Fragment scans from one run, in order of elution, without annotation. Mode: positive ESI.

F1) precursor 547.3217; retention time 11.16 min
303.1833 = 41
357.2431 = 44
405.2834 = 47
417.2889 = 151
433.2669 = 49
443.3376 = 43
447.2396 = 41
459.2266 = 98
487.4040 = 195
488.4597 = 47
489.3578 = 169
501.4479 = 48
503.4109 = 81
511.4201 = 96
512.4186 = 90
528.5656 = 306
529.5061 = 999
530.4105 = 461
538.7686 = 46

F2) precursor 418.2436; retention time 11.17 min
123.1059 = 63
127.1428 = 76
179.1649 = 50
195.2265 = 115
231.1678 = 56
249.1609 = 48
271.2430 = 53
275.1632 = 103
277.2949 = 74
293.3297 = 51
317.3068 = 51
331.2130 = 106
345.0933 = 58
359.2913 = 181
361.1759 = 109
363.1679 = 208
373.2414 = 148
383.2742 = 184
384.2308 = 97
391.3081 = 53
401.2545 = 999
402.2261 = 387

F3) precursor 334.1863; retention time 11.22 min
97.0859 = 275
99.1164 = 138
109.1217 = 281
111.0708 = 168
113.0733 = 287
115.0678 = 177
121.1254 = 66
131.1267 = 118
144.9317 = 76
149.0946 = 245
157.0122 = 184
169.1897 = 233
171.0944 = 251
195.1674 = 78
215.1896 = 147
246.2590 = 90
274.2422 = 193
276.2778 = 99
299.2283 = 129
306.1323 = 83
316.2327 = 768
317.1760 = 999

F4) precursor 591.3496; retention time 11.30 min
363.3161 = 60
377.2805 = 65
403.2433 = 84
417.1725 = 74
419.3263 = 77
461.2703 = 316
477.2960 = 81
491.3495 = 85
503.2306 = 186
515.3868 = 100
517.2703 = 80
529.5296 = 110
530.6578 = 67
531.3865 = 344
533.3441 = 294
545.4681 = 82
547.4035 = 68
555.3123 = 128
556.3803 = 108
572.6455 = 298
573.4696 = 999
574.4116 = 343

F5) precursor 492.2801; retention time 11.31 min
111.0954 = 99
113.0948 = 101
115.0465 = 110
123.1082 = 115
157.1282 = 89
173.0160 = 348
362.2549 = 271
403.3726 = 110
404.3342 = 112
415.1158 = 135
429.5247 = 100
431.3137 = 123
432.3857 = 330
433.4900 = 148
439.1659 = 81
447.4570 = 129
456.3756 = 82
457.3450 = 204
473.4642 = 366
474.4273 = 999
475.2672 = 688
483.8138 = 104

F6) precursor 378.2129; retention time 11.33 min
85.0302 = 98
97.0087 = 333
99.0979 = 365
101.0916 = 130
111.1455 = 166
115.0807 = 329
137.1551 = 104
141.1396 = 195
157.1197 = 317
186.0991 = 126
248.2176 = 186
262.2837 = 80
278.2982 = 81
314.3539 = 118
315.2934 = 83
318.3165 = 175
319.1911 = 84
320.3091 = 87
332.2523 = 126
343.3353 = 214
360.2235 = 999
361.1817 = 858

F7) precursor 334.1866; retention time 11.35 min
101.0717 = 422
111.1506 = 96
113.1086 = 210
115.1178 = 231
131.1443 = 118
149.1424 = 238
155.0172 = 216
157.1279 = 173
167.0329 = 298
169.0923 = 450
171.0954 = 490
183.1571 = 89
204.2263 = 106
207.0911 = 122
215.1515 = 236
251.1684 = 89
267.1880 = 82
271.2309 = 87
290.2791 = 92
299.1934 = 316
316.2287 = 739
317.1964 = 999

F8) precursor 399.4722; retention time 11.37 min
101.0961 = 78
123.0417 = 60
143.0107 = 141
199.0732 = 999
267.1200 = 61
299.1623 = 359
381.3168 = 44

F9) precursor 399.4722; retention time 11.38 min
199.0842 = 155
299.1844 = 999
311.2604 = 93
381.2580 = 113

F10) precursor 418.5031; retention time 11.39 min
97.0645 = 72
98.9756 = 54
99.0437 = 78
113.0597 = 55
180.1016 = 50
358.8430 = 115
376.4563 = 999
377.4602 = 174

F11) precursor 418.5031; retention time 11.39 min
99.1177 = 108
113.0613 = 56
123.1325 = 79
157.0972 = 96
180.2005 = 69
193.1860 = 54
213.0579 = 51
271.1347 = 51
277.0997 = 45
319.2630 = 53
331.2943 = 81
341.3543 = 47
345.1233 = 51
357.2569 = 71
361.3249 = 47
372.4507 = 46
376.3568 = 534
383.0995 = 179
386.2572 = 78
389.3543 = 60
400.3130 = 245
401.1979 = 999

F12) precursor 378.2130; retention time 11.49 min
97.0539 = 268
99.0710 = 426
101.1385 = 158
109.1479 = 106
111.1425 = 186
113.1163 = 470
114.1476 = 102
123.1006 = 239
125.1178 = 72
139.1393 = 57
141.1112 = 222
151.1178 = 71
231.1718 = 67
248.1747 = 209
290.2600 = 104
301.3051 = 86
315.3937 = 56
318.2893 = 168
320.2275 = 107
343.3004 = 113
360.2199 = 999
361.2062 = 672

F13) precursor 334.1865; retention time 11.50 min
99.1173 = 160
101.0324 = 235
109.0300 = 103
113.1408 = 135
115.1055 = 119
123.0477 = 77
139.0923 = 51
141.1046 = 48
148.9780 = 92
157.1149 = 103
167.1358 = 77
169.1370 = 225
171.1567 = 176
189.1259 = 59
215.2333 = 94
271.0826 = 67
274.2219 = 69
288.3161 = 49
298.2945 = 64
299.2320 = 136
316.2652 = 583
317.1967 = 999

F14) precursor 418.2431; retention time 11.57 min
109.1010 = 42
360.8394 = 999
401.3398 = 73

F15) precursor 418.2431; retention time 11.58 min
123.1136 = 70
127.0614 = 86
191.1641 = 67
195.1588 = 117
249.2200 = 73
275.2200 = 76
289.1907 = 69
305.3001 = 96
313.2329 = 74
319.1711 = 69
331.1871 = 163
345.3119 = 61
357.4386 = 88
359.3586 = 361
361.3257 = 104
363.2470 = 181
373.3366 = 130
375.2980 = 148
383.2965 = 196
384.2655 = 94
401.2974 = 999
402.2826 = 404

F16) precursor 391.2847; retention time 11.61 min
71.0490 = 170
99.0127 = 43
111.1059 = 48
114.0895 = 166
115.0985 = 47
148.9985 = 983
149.9902 = 508
157.1380 = 59
167.0869 = 212
168.1210 = 123
261.2256 = 108
262.2294 = 211
279.1387 = 528
280.1405 = 999
332.3220 = 42
357.1646 = 64
374.1833 = 278
375.1383 = 255

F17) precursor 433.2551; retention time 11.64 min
99.0684 = 48
111.0986 = 46
133.1196 = 52
134.1370 = 60
141.1273 = 50
289.1367 = 52
311.3796 = 71
319.2090 = 64
320.9112 = 97
322.9725 = 64
333.1910 = 63
345.1169 = 147
373.1417 = 234
375.2220 = 137
387.3001 = 111
388.4136 = 44
389.2068 = 76
397.1924 = 163
398.2455 = 98
405.4906 = 76
415.2296 = 999
416.2399 = 860

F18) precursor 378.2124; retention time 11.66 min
97.0427 = 369
99.0024 = 590
101.0657 = 163
107.1168 = 69
109.1177 = 79
111.0360 = 122
113.0126 = 158
115.1062 = 329
123.0626 = 177
134.9905 = 74
141.0867 = 224
155.0804 = 87
157.0643 = 459
159.0834 = 112
248.1718 = 405
278.0245 = 83
315.2940 = 120
318.1794 = 189
336.1057 = 107
343.1994 = 140
360.2849 = 822
361.1450 = 999

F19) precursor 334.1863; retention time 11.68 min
99.1349 = 203
101.0951 = 336
109.0937 = 124
111.0540 = 103
113.1253 = 245
115.0913 = 266
123.0411 = 223
149.0820 = 275
153.1458 = 91
157.1025 = 206
167.1024 = 133
169.1153 = 275
171.1770 = 350
204.1945 = 134
215.1895 = 146
257.0336 = 94
274.1123 = 208
276.1229 = 131
299.2421 = 205
305.9942 = 101
316.2026 = 824
317.1620 = 999

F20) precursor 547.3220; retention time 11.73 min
303.2511 = 41
403.3218 = 44
415.4080 = 51
417.2310 = 171
433.2233 = 44
447.4258 = 63
459.2802 = 97
471.3924 = 70
485.4148 = 53
487.2458 = 254
489.2764 = 148
501.4586 = 64
503.5269 = 49
511.2441 = 105
512.3420 = 86
528.6273 = 282
529.4965 = 999
530.3881 = 370

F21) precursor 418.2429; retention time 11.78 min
308.1450 = 42
360.8394 = 999

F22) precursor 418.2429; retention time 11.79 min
123.1527 = 47
135.1410 = 56
195.1378 = 92
211.1075 = 47
232.9852 = 46
275.1193 = 87
289.1469 = 54
305.2068 = 70
313.3223 = 50
321.2277 = 48
331.3442 = 116
345.0191 = 74
359.2579 = 223
361.2530 = 161
363.1994 = 143
373.3175 = 101
375.3320 = 95
383.2157 = 127
384.2891 = 57
401.3036 = 999
402.2773 = 386
410.8311 = 44

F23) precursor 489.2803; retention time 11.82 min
265.0177 = 63
269.2076 = 49
317.0896 = 468
335.1849 = 70
359.2397 = 134
361.2638 = 44
377.1595 = 673
385.3047 = 44
401.1638 = 201
412.3110 = 77
415.3079 = 47
427.4313 = 55
429.1799 = 191
431.2534 = 150
443.5027 = 58
445.0732 = 68
453.4960 = 131
454.4288 = 69
470.4587 = 95
471.4114 = 999
472.3075 = 361
480.8626 = 301

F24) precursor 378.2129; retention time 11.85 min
85.0926 = 122
93.1023 = 121
95.1307 = 161
99.1380 = 536
101.1178 = 177
111.1085 = 274
113.1002 = 239
115.0945 = 350
123.1014 = 164
124.9397 = 143
131.0782 = 101
155.0791 = 156
157.0718 = 243
222.2603 = 99
248.1808 = 332
290.2617 = 130
293.3547 = 101
318.2122 = 238
319.2113 = 135
343.2270 = 218
360.2852 = 999
361.2097 = 827

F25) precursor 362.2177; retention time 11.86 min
97.0190 = 203
99.1309 = 205
111.1529 = 90
113.1350 = 225
115.0236 = 75
123.1148 = 88
133.1295 = 47
141.0960 = 59
157.1257 = 159
215.1770 = 54
232.1725 = 58
271.2551 = 46
275.2120 = 65
286.9810 = 52
299.1082 = 50
302.2906 = 58
303.1876 = 49
317.2121 = 77
327.2761 = 148
343.3766 = 99
344.2833 = 394
345.2264 = 999

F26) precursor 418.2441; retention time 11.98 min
360.8395 = 999

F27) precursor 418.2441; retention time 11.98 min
99.0756 = 43
127.1478 = 95
151.1487 = 41
193.1760 = 46
195.0353 = 49
265.1942 = 41
275.2138 = 127
277.2439 = 55
279.1731 = 43
289.1898 = 71
293.2402 = 68
331.2277 = 156
359.1744 = 193
360.4146 = 53
361.1445 = 132
363.1067 = 166
373.2815 = 82
375.2164 = 43
383.3305 = 87
384.2138 = 79
401.2495 = 999
402.1828 = 292

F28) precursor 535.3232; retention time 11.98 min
302.9091 = 118
304.9048 = 70
320.9195 = 115
322.9152 = 49
358.8430 = 84
417.8581 = 498
433.8523 = 103
434.8595 = 49
451.8630 = 76
475.8745 = 98
476.8707 = 999

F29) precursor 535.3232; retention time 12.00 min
347.0125 = 68
349.0865 = 78
363.2721 = 71
405.3144 = 171
417.8859 = 512
421.3443 = 69
433.6654 = 80
435.2144 = 74
447.1800 = 76
461.3391 = 87
473.4556 = 67
475.1897 = 365
475.9269 = 404
476.9828 = 634
489.5190 = 91
494.9062 = 146
499.5465 = 141
500.4083 = 79
516.7466 = 253
517.4589 = 999
518.3575 = 243
526.9906 = 108

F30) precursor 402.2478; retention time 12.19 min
237.2045 = 53
255.1847 = 80
269.1908 = 50
271.1142 = 97
273.1127 = 72
283.2766 = 999
284.2102 = 416
287.1707 = 54
289.1437 = 55
313.2700 = 55
329.1285 = 858
343.1144 = 165
345.1248 = 140
357.2929 = 85
359.1558 = 61
361.2708 = 129
367.2804 = 109
368.2727 = 47
375.2881 = 60
384.2834 = 80
385.2412 = 736
386.2162 = 394

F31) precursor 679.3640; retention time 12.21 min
277.2165 = 104
282.9649 = 103
325.3406 = 153
371.0159 = 103
407.1501 = 145
451.1354 = 201
475.3184 = 203
476.3322 = 104
549.3243 = 521
551.4669 = 116
561.4940 = 154
577.6570 = 109
591.3812 = 246
605.5046 = 177
617.4511 = 137
619.4708 = 404
621.5598 = 313
623.4020 = 175
635.3997 = 136
661.4261 = 999
662.6413 = 204
671.6440 = 198

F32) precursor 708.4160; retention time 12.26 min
223.2197 = 67
279.1841 = 66
505.3546 = 84
518.5233 = 66
564.2310 = 70
576.6680 = 113
578.5850 = 82
591.5567 = 64
608.4174 = 65
621.4490 = 999
625.8704 = 59
637.1968 = 74
647.6111 = 63
648.6755 = 152
650.4980 = 113
655.5452 = 64
657.4684 = 74
661.5200 = 54
673.5128 = 146
690.5106 = 138
691.4464 = 266
700.0713 = 110

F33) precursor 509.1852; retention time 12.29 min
223.0880 = 114
279.1185 = 74
397.0762 = 43
453.1410 = 999
509.1879 = 581

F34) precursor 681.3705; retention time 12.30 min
289.2122 = 47
309.2177 = 53
419.3391 = 53
493.3794 = 42
500.5251 = 124
501.4656 = 43
551.2793 = 63
567.3956 = 43
621.3533 = 379
622.3287 = 999
623.3169 = 54
625.2583 = 85
637.2758 = 44
639.4189 = 99
662.9730 = 107
663.7454 = 71
664.5226 = 46

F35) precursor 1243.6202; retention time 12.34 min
621.3244 = 724
622.2771 = 999
623.3062 = 666

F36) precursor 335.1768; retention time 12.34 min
213.2065 = 43
215.1559 = 64
223.0103 = 213
243.2317 = 423
271.2037 = 286
277.1182 = 155
279.1085 = 999
281.1330 = 52
305.1271 = 49
317.2588 = 142

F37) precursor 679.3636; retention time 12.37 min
244.2514 = 883
267.3037 = 105
288.2783 = 165
333.2776 = 197
369.2951 = 297
393.2896 = 312
403.3474 = 317
419.4682 = 273
425.1909 = 444
489.4305 = 354
534.3637 = 118
547.3370 = 279
549.5505 = 123
559.0735 = 999
579.2377 = 317
590.1065 = 471
619.5090 = 660
621.6315 = 416
623.1202 = 566
624.3255 = 216
661.5199 = 656
674.7938 = 162

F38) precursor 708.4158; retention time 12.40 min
169.1394 = 225
186.9945 = 303
290.1734 = 289
347.3644 = 197
348.4033 = 324
449.3080 = 235
463.2747 = 236
491.1893 = 229
504.7223 = 369
520.2646 = 194
578.6166 = 544
580.4426 = 250
619.6942 = 342
621.3914 = 999
623.4300 = 195
631.4274 = 239
650.5787 = 355
661.5999 = 194
663.0406 = 232
675.8044 = 261
690.8396 = 646
691.5769 = 915

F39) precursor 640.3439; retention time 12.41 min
434.1936 = 43
510.4189 = 45
519.3630 = 44
580.2209 = 78
582.4122 = 55
584.3761 = 137
605.5147 = 76
622.8080 = 145
623.5290 = 999

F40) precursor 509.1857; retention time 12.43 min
223.0528 = 114
279.1519 = 76
397.0709 = 46
453.1664 = 999

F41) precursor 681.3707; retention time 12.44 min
262.3257 = 231
321.2666 = 205
407.1363 = 178
423.1409 = 194
437.2952 = 157
449.3635 = 160
451.3383 = 159
493.2600 = 162
500.5707 = 378
501.5270 = 156
518.6296 = 189
551.2996 = 697
593.3317 = 187
605.4445 = 150
607.4068 = 245
621.4739 = 791
622.3881 = 999
623.4933 = 297
637.5667 = 173
639.1388 = 169
663.5975 = 477
673.1517 = 541

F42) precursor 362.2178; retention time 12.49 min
95.0223 = 47
97.0970 = 128
99.0327 = 210
101.0606 = 98
111.1153 = 55
113.1123 = 123
115.0981 = 96
123.1652 = 84
156.9859 = 141
169.1523 = 50
171.1086 = 41
230.2645 = 47
232.1541 = 64
243.2680 = 52
302.2353 = 59
303.0285 = 48
311.2270 = 44
317.1337 = 46
326.2444 = 62
327.1425 = 88
344.3164 = 297
345.1563 = 999

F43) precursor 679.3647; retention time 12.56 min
363.2670 = 106
379.2605 = 83
407.2803 = 90
421.1747 = 110
435.2957 = 119
465.3473 = 82
479.4060 = 141
489.3518 = 91
491.3214 = 111
505.3167 = 112
521.3604 = 94
548.6254 = 80
549.4052 = 434
565.3868 = 117
575.4210 = 97
581.5051 = 86
591.4133 = 138
619.3748 = 284
621.5681 = 254
635.2871 = 136
661.4140 = 999
662.5836 = 510

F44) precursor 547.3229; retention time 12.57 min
343.2025 = 47
345.3544 = 49
417.2055 = 224
431.1478 = 43
447.3476 = 41
459.2553 = 143
487.1921 = 166
489.2235 = 138
501.4648 = 41
503.4026 = 93
511.3407 = 94
512.3389 = 76
528.5964 = 241
529.4937 = 999
530.4005 = 436
538.4617 = 48

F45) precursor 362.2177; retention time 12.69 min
109.0733 = 43
111.1481 = 49
113.1152 = 146
115.1485 = 61
121.1346 = 40
137.0759 = 40
141.0271 = 44
157.1160 = 140
171.2104 = 48
181.1435 = 75
214.9648 = 47
232.1796 = 56
260.1944 = 45
285.2133 = 42
302.1541 = 70
303.1339 = 67
306.2010 = 57
317.2653 = 51
326.0745 = 68
327.2355 = 86
344.2602 = 300
345.1726 = 999

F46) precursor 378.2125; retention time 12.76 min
95.0997 = 103
99.1320 = 433
101.0334 = 253
111.1144 = 251
113.0659 = 598
115.0379 = 599
123.1125 = 155
125.1510 = 108
131.0674 = 118
139.0330 = 147
141.0904 = 222
157.1319 = 227
191.1476 = 118
235.2590 = 121
248.1223 = 466
287.1269 = 162
290.2006 = 152
300.9463 = 157
318.1239 = 204
359.3041 = 107
360.2076 = 999
361.1537 = 679

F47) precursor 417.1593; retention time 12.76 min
146.9929 = 62
165.0631 = 42
211.0007 = 56
215.1094 = 114
223.0684 = 78
228.9917 = 79
271.1754 = 55
279.1621 = 270
305.0277 = 191
335.1841 = 393
361.0591 = 999
399.2651 = 114
400.2900 = 43

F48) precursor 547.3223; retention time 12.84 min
245.2083 = 45
265.2526 = 60
341.1774 = 41
417.2786 = 145
459.3802 = 76
471.3042 = 64
473.3643 = 76
485.3180 = 43
486.7020 = 104
487.3222 = 133
489.2506 = 119
501.5567 = 47
503.2740 = 98
511.4513 = 129
512.3848 = 104
528.5688 = 295
529.4449 = 999
530.3489 = 462
538.1865 = 73
538.9890 = 47

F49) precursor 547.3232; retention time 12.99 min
263.2038 = 47
267.2668 = 48
319.2446 = 45
347.2631 = 47
357.2277 = 51
417.2892 = 221
433.3628 = 73
443.2976 = 50
447.3535 = 72
459.3850 = 120
471.1031 = 74
473.4463 = 47
487.3284 = 258
488.5014 = 61
489.4548 = 110
501.5006 = 78
511.4561 = 81
512.3514 = 99
528.4675 = 246
529.4892 = 999
530.3470 = 440
538.5986 = 54

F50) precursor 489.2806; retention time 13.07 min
123.1241 = 50
255.0605 = 56
317.1106 = 175
359.1965 = 154
363.0477 = 44
377.1675 = 299
387.3269 = 55
401.2310 = 158
412.1535 = 70
415.3464 = 54
429.1663 = 166
431.3165 = 153
433.2764 = 106
443.3865 = 62
447.3580 = 54
453.4298 = 123
454.2988 = 98
471.2829 = 999
472.2961 = 433
477.9431 = 63
480.7371 = 399
481.3391 = 87

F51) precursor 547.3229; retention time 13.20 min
345.3690 = 54
361.2935 = 51
389.2945 = 50
415.3124 = 85
417.2348 = 203
447.3369 = 76
459.4105 = 179
471.3666 = 65
473.2328 = 65
484.5106 = 56
485.3791 = 61
487.2742 = 267
489.3463 = 150
501.3335 = 73
502.7740 = 57
503.4230 = 93
511.5241 = 106
512.3047 = 115
528.4402 = 158
529.4584 = 999
530.4352 = 544
538.6893 = 80

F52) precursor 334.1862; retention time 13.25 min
99.1249 = 218
101.0572 = 340
109.1103 = 110
111.1481 = 156
112.9713 = 186
115.0115 = 419
127.0763 = 126
149.0636 = 261
157.0296 = 261
167.1668 = 121
169.1906 = 471
171.1252 = 325
204.0897 = 110
215.0822 = 222
257.1937 = 255
271.1814 = 110
274.2425 = 176
276.2906 = 143
298.2144 = 139
299.1457 = 234
316.2588 = 999
317.1996 = 918

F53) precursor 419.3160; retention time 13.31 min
99.0736 = 43
113.0377 = 68
127.0797 = 859
141.1855 = 58
149.0660 = 60
261.1927 = 56
275.1103 = 999
289.1219 = 106
293.1282 = 384
331.3114 = 57
359.2213 = 53
361.2385 = 51
363.1736 = 59
373.3079 = 41
401.2610 = 461
402.2141 = 152

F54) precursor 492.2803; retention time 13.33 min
111.0783 = 74
113.1338 = 65
123.0721 = 99
125.1516 = 56
139.1234 = 64
157.1566 = 59
248.2677 = 82
270.2800 = 69
362.2448 = 322
404.4051 = 65
415.2733 = 100
425.1894 = 78
429.2555 = 61
432.0652 = 229
445.4315 = 63
447.3751 = 105
456.3686 = 97
457.2360 = 206
473.4879 = 157
474.4748 = 999
475.3719 = 518
483.3838 = 122

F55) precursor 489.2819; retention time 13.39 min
265.1663 = 58
269.1236 = 54
271.2098 = 47
283.3254 = 56
317.2081 = 150
329.2682 = 58
359.2731 = 124
377.1432 = 285
401.1485 = 104
413.3551 = 85
415.2220 = 56
429.3527 = 155
431.2762 = 81
443.3990 = 101
445.3765 = 82
453.3176 = 86
454.2701 = 50
461.3129 = 50
471.2980 = 999
472.2850 = 460
477.8667 = 61
480.8604 = 625

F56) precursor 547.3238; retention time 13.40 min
227.0855 = 55
279.1101 = 55
309.3849 = 56
345.1158 = 89
347.3360 = 62
405.0845 = 81
417.3290 = 249
445.3878 = 72
459.3159 = 131
471.3560 = 51
473.4010 = 75
487.2782 = 326
489.2031 = 234
501.3518 = 55
503.2969 = 130
511.0162 = 97
512.2546 = 244
528.7233 = 247
529.4495 = 999
530.3563 = 669
536.0005 = 67
538.7273 = 60

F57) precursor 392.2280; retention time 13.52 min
99.0442 = 127
115.0750 = 78
138.0301 = 65
149.0235 = 999
150.0267 = 513
162.9972 = 69
167.0342 = 122
192.7767 = 65

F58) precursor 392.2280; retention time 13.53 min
99.1039 = 121
113.1125 = 417
114.0877 = 183
149.0174 = 721
150.0586 = 437
157.1009 = 178
167.0573 = 202
168.0886 = 155
169.0349 = 58
261.1149 = 111
262.1508 = 230
279.0148 = 247
280.1440 = 999
318.0263 = 70
329.3209 = 77
333.1137 = 64
348.3008 = 95
356.2137 = 124
357.2056 = 268
374.2253 = 465
375.2326 = 801
384.2415 = 63

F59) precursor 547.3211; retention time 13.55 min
123.1477 = 49
285.1328 = 45
319.1671 = 57
341.2576 = 56
359.2947 = 47
361.2737 = 53
415.3533 = 71
417.2622 = 223
419.3585 = 49
447.3598 = 54
459.3279 = 95
470.3217 = 47
487.1565 = 263
489.3638 = 163
501.3739 = 92
503.3831 = 83
511.4260 = 109
512.3549 = 149
515.3605 = 76
529.2698 = 999
530.3729 = 511
538.8650 = 52

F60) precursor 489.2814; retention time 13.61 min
269.0469 = 64
283.0859 = 61
317.0267 = 162
329.2058 = 70
359.2288 = 200
375.1764 = 65
377.1800 = 316
401.2565 = 225
414.2819 = 55
415.2706 = 76
429.2125 = 199
431.3650 = 142
432.2716 = 58
433.3156 = 199
443.4413 = 158
445.3405 = 106
453.3421 = 133
454.2922 = 112
470.5680 = 135
471.3982 = 999
472.3432 = 516
480.7570 = 755

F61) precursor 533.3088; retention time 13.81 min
255.1898 = 52
343.2944 = 49
347.2842 = 51
389.2986 = 49
401.2743 = 47
403.3796 = 200
419.2455 = 51
431.2314 = 48
433.3133 = 78
445.3967 = 78
457.2254 = 80
459.3191 = 97
473.2788 = 286
474.0354 = 134
475.2018 = 214
487.4958 = 88
489.3430 = 80
497.4138 = 138
498.3859 = 57
515.3469 = 999
516.2862 = 310
524.8287 = 401

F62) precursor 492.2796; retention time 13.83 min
111.0528 = 86
113.0073 = 117
115.0357 = 95
123.1202 = 212
155.1864 = 78
156.9854 = 158
169.1997 = 73
248.1618 = 73
270.2147 = 477
362.1815 = 375
404.3908 = 100
429.3751 = 90
432.2648 = 229
434.2176 = 122
439.1620 = 80
447.3936 = 176
456.4926 = 160
457.3300 = 170
473.2899 = 206
474.3548 = 999
475.2337 = 645
483.2691 = 84

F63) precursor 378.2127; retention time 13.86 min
85.1161 = 104
99.1042 = 553
101.0584 = 165
111.1242 = 325
113.1093 = 332
115.0799 = 340
123.1404 = 271
141.1311 = 208
142.0804 = 117
155.1492 = 146
157.1088 = 326
171.1825 = 127
195.1930 = 100
231.1011 = 182
248.1382 = 295
318.1049 = 265
327.2356 = 118
331.0938 = 93
343.2455 = 240
360.1844 = 858
361.1930 = 999
369.3974 = 107

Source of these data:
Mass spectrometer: LTQ Velos ETD
Method: LC-MS/MS lipidomics positive mode
Run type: pooled QC
Study: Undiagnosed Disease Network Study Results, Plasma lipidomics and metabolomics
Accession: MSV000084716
